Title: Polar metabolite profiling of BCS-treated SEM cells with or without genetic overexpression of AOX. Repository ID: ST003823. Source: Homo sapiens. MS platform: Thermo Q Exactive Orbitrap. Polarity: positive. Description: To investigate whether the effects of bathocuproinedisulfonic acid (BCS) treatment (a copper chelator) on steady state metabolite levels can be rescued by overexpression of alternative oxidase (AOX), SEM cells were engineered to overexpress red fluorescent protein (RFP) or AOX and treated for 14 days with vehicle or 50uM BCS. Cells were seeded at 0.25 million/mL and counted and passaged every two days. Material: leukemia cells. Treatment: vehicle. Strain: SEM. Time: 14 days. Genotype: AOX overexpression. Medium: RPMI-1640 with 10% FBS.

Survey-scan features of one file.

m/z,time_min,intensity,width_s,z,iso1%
130.164,0.13,3.4e4,20,-,-
157.086,0.16,3.4e4,94,-,-
275.257,0.28,3.3e4,31,-,-
208.154,0.37,3.5e4,79,-,-
274.133,0.39,3.5e4,82,-,-
223.169,0.39,3.2e4,91,-,-
223.063,0.46,3.8e4,18,-,-
448.348,0.46,3.5e4,69,-,-
354.247,0.49,3.2e4,34,-,-
237.196,0.68,5.0e5,61,-,-
238.199,0.75,7.8e4,57,-,-
158.081,0.79,3.2e4,46,-,-
432.278,0.84,3.5e4,84,-,-
90.055,0.84,3.2e4,53,-,-
155.118,0.89,3.3e4,33,-,-
271.226,1.01,3.3e4,80,-,-
136.105,1.03,3.7e4,36,-,-
144.065,1.03,3.4e4,46,-,-
265.003,1.03,3.2e4,42,-,-
199.216,1.08,6.2e4,36,-,-
182.190,1.11,2.4e5,51,-,-
468.387,1.11,3.3e4,42,-,-
140.107,1.19,3.3e4,42,-,-
462.145,1.21,3.6e4,94,-,-
183.193,1.21,3.4e4,41,-,-
152.100,1.21,3.2e4,87,-,-
211.180,1.24,4.4e4,57,-,-
201.112,1.24,3.8e4,66,-,-
139.018,1.24,3.3e4,81,-,-
103.131,1.60,3.2e4,46,-,-
241.059,1.73,4.3e5,12,-,-
387.288,1.73,2.6e5,6,-,-
341.303,1.73,2.5e5,6,-,-
909.539,1.73,2.0e5,7,1,61
601.518,1.73,1.7e5,6,-,-
243.054,1.73,1.5e5,6,-,-
880.581,1.75,5.1e5,10,-,-
930.602,1.75,4.5e5,6,1,42
87.839,1.75,4.4e5,9,-,-
932.616,1.75,3.9e5,7,-,-
655.562,1.75,3.5e5,4,-,-
100.509,1.75,3.4e5,7,-,-
85.393,1.75,3.0e5,10,-,-
280.263,1.75,2.9e5,6,-,-
653.546,1.75,2.8e5,7,1,53
864.562,1.75,2.4e5,7,-,-
599.501,1.75,2.4e5,6,-,-
863.555,1.75,2.2e5,7,-,-
928.585,1.75,2.1e5,6,-,-
876.551,1.75,2.1e5,7,-,-
651.530,1.75,2.1e5,6,-,-
87.837,1.75,1.1e5,6,-,-
691.306,1.78,5.3e5,6,-,-
89.841,1.78,5.3e5,4,-,-
637.300,1.78,4.0e5,7,-,-
84.283,1.78,3.7e5,6,-,-
86.950,1.78,3.5e5,7,-,-
865.570,1.78,3.4e5,6,1,66
83.616,1.78,3.2e5,6,-,-
901.337,1.78,3.2e5,6,-,-
610.178,1.78,3.2e5,7,-,-
313.273,1.78,2.0e5,9,-,-
878.563,1.78,1.9e5,6,-,-
781.585,1.80,5.2e5,18,-,-
85.394,1.80,5.2e5,9,-,-
684.195,1.80,5.1e5,10,1,71
436.340,1.80,4.7e5,4,-,-
722.505,1.80,4.5e5,7,-,-
758.213,1.80,4.0e5,10,-,-
429.287,1.80,3.5e5,6,-,-
92.956,1.80,3.4e5,9,-,-
87.062,1.80,3.3e5,7,-,-
646.252,1.80,3.2e5,7,-,-
648.624,1.80,3.0e5,34,-,-
85.505,1.80,2.6e5,7,-,-
211.169,1.80,2.2e5,7,-,-
71.085,1.80,1.1e5,9,-,-
87.175,1.83,5.4e5,7,-,-
89.953,1.83,5.0e5,12,-,-
731.571,1.83,4.4e5,15,-,-
92.732,1.83,4.1e5,10,-,-
716.518,1.83,3.9e5,15,-,-
92.508,1.83,3.5e5,9,-,-
884.607,1.83,3.2e5,12,-,-
881.583,1.83,3.0e5,10,-,-
198.185,1.83,2.9e5,6,-,-
193.158,1.83,2.6e5,6,-,-
227.183,1.83,2.6e5,9,-,-
167.033,1.83,2.3e5,6,-,-
92.844,1.83,2.1e5,7,-,-
78.502,1.83,1.9e5,7,-,-
866.651,1.85,4.9e5,10,-,-
82.951,1.85,4.4e5,10,-,-
90.289,1.85,4.0e5,9,-,-
717.522,1.85,3.8e5,10,-,-
505.411,1.85,3.3e5,9,-,-
82.955,1.85,2.7e5,13,-,-
890.653,1.85,2.7e5,22,-,-
764.550,1.85,2.5e5,13,-,-
81.617,1.85,2.5e5,9,-,-
